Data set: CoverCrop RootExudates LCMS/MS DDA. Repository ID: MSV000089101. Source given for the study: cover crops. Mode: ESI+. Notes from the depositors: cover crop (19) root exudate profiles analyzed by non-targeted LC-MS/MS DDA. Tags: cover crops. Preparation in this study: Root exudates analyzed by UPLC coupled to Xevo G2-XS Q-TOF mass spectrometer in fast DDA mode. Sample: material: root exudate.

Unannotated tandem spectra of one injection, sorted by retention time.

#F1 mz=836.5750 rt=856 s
136.077 = 32.1
237.189 = 42.9
327.263 = 35.7
356.063 = 35.7
358.189 = 42.9
372.097 = 32.1
461.282 = 44.6
536.338 = 32.1
549.408 = 35.7
563.058 = 33.9
580.108 = 100.0
595.272 = 37.5
642.458 = 35.7
682.910 = 39.3
701.502 = 32.1
736.370 = 33.9
743.269 = 57.1
822.554 = 32.1
831.797 = 32.1

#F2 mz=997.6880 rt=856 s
595.482 = 23.2
905.708 = 22.1
940.781 = 34.7
956.969 = 18.9
978.995 = 20.0
997.676 = 100.0

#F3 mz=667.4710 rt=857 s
214.147 = 48.0
233.168 = 40.0
305.138 = 40.0
395.189 = 100.0
401.236 = 90.0
439.274 = 40.0
439.797 = 56.0
447.258 = 42.0
575.426 = 74.0
606.453 = 36.0
621.520 = 36.0
626.373 = 54.0
632.491 = 42.0

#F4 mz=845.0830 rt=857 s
153.137 = 1.7
233.174 = 1.3
549.395 = 1.8
613.404 = 1.3
615.573 = 1.5
708.534 = 1.9
717.960 = 1.5
764.953 = 1.8
804.456 = 1.1
829.945 = 1.1
845.084 = 100.0

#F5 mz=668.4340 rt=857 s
115.086 = 100.0
117.095 = 27.0
143.068 = 24.3
156.102 = 32.4
159.136 = 28.4
169.188 = 36.5
301.198 = 24.3
311.308 = 46.0
313.263 = 37.8
416.209 = 32.4
442.272 = 24.3
447.288 = 32.4
449.420 = 24.3
495.503 = 39.2
497.307 = 40.5
521.516 = 24.3
537.344 = 39.2
548.352 = 27.0
628.446 = 24.3
650.608 = 36.5

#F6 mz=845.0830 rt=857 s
101.057 = 1.4
355.212 = 1.6
507.310 = 2.0
604.408 = 1.5
640.885 = 1.5
658.463 = 1.2
681.483 = 2.0
817.703 = 1.8
827.809 = 1.2
833.200 = 1.3
845.083 = 100.0

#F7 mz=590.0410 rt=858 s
89.060 = 43.9
133.086 = 48.8
308.310 = 73.2
353.225 = 100.0
387.122 = 43.9
501.480 = 53.6
550.415 = 46.3

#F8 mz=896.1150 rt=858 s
219.066 = 5.2
234.165 = 14.9
285.727 = 6.6
311.199 = 12.7
391.188 = 6.1
559.466 = 7.2
612.041 = 6.6
704.527 = 8.8
771.954 = 5.0
814.992 = 6.3
841.538 = 5.0
855.931 = 7.5
870.369 = 6.3
896.125 = 100.0

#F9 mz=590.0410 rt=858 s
222.993 = 24.7
303.264 = 48.1
307.088 = 22.2
307.244 = 60.5
335.144 = 29.6
359.248 = 23.5
447.127 = 28.4
534.415 = 100.0
548.435 = 27.2
562.349 = 28.4

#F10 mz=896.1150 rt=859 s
227.203 = 4.8
343.069 = 5.6
407.431 = 7.5
427.409 = 5.1
547.236 = 6.5
588.077 = 6.5
590.469 = 4.6
667.518 = 4.8
867.910 = 5.1
896.121 = 100.0

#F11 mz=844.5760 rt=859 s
99.086 = 2.6
351.082 = 4.2
443.325 = 2.3
541.334 = 2.3
668.399 = 3.2
756.530 = 2.7
760.502 = 2.6
798.606 = 2.3
799.561 = 3.3
803.494 = 2.8
803.544 = 3.8
815.848 = 3.7
844.583 = 100.0

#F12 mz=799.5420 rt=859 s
384.231 = 4.4
429.414 = 5.2
453.290 = 4.9
559.657 = 4.9
729.001 = 7.4
799.541 = 100.0
